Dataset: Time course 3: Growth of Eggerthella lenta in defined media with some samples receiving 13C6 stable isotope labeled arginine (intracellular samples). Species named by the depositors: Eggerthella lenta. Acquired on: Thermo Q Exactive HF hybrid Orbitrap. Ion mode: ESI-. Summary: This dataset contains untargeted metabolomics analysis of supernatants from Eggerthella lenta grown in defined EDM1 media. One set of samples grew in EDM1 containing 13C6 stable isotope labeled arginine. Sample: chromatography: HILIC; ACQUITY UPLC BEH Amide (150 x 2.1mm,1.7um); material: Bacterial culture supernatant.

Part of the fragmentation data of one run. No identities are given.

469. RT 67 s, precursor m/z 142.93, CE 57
mz = 50.56 | intensity = 5; mz = 52.15 | intensity = 5; mz = 57.98 | intensity = 17; mz = 80.60 | intensity = 6; mz = 97.47 | intensity = 7; mz = 97.93 | intensity = 11; mz = 99.93 | intensity = 26; mz = 113.93 | intensity = 100

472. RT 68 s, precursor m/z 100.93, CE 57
mz = 99.93 | intensity = 100; mz = 99.95 | intensity = 2; mz = 100.93 | intensity = 7; mz = 100.93 | intensity = 5; mz = 100.96 | intensity = 2

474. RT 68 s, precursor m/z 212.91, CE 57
mz = 63.96 | intensity = 20; mz = 64.97 | intensity = 13; mz = 69.00 | intensity = 8; mz = 92.05 | intensity = 3; mz = 99.93 | intensity = 12; mz = 112.99 | intensity = 4; mz = 118.90 | intensity = 2; mz = 118.92 | intensity = 100; mz = 119.92 | intensity = 4; mz = 136.04 | intensity = 2; mz = 141.00 | intensity = 6; mz = 146.10 | intensity = 2; mz = 148.11 | intensity = 3; mz = 149.12 | intensity = 2; mz = 212.91 | intensity = 34; mz = 213.08 | intensity = 30

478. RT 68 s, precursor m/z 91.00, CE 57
mz = 87.19 | intensity = 24; mz = 90.93 | intensity = 100

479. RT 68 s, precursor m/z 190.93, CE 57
mz = 87.93 | intensity = 23; mz = 102.95 | intensity = 100; mz = 103.92 | intensity = 15; mz = 105.94 | intensity = 4; mz = 123.95 | intensity = 17; mz = 146.94 | intensity = 48; mz = 162.89 | intensity = 2

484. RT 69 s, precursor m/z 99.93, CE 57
mz = 97.93 | intensity = 1; mz = 99.93 | intensity = 100; mz = 99.95 | intensity = 1

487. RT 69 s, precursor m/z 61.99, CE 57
mz = 61.99 | intensity = 100

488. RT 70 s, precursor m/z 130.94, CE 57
mz = 99.93 | intensity = 13; mz = 100.93 | intensity = 3; mz = 115.92 | intensity = 100; mz = 116.92 | intensity = 6; mz = 116.93 | intensity = 2; mz = 131.09 | intensity = 2

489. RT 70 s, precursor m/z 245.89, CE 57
mz = 61.99 | intensity = 100; mz = 91.92 | intensity = 2; mz = 153.91 | intensity = 2; mz = 199.90 | intensity = 12; mz = 245.90 | intensity = 28

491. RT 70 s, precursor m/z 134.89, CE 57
mz = 56.93 | intensity = 1; mz = 99.93 | intensity = 26; mz = 100.93 | intensity = 1; mz = 107.90 | intensity = 1; mz = 134.87 | intensity = 8; mz = 134.89 | intensity = 100; mz = 134.92 | intensity = 2

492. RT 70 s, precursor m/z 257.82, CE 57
mz = 99.93 | intensity = 12; mz = 183.91 | intensity = 5; mz = 184.88 | intensity = 18; mz = 186.87 | intensity = 10; mz = 202.89 | intensity = 20; mz = 204.88 | intensity = 12; mz = 219.85 | intensity = 52; mz = 221.84 | intensity = 100; mz = 257.82 | intensity = 12

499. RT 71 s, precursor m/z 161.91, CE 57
mz = 61.99 | intensity = 6; mz = 99.93 | intensity = 23; mz = 115.92 | intensity = 100; mz = 115.95 | intensity = 2; mz = 116.92 | intensity = 5; mz = 117.93 | intensity = 3; mz = 118.92 | intensity = 3; mz = 161.91 | intensity = 15
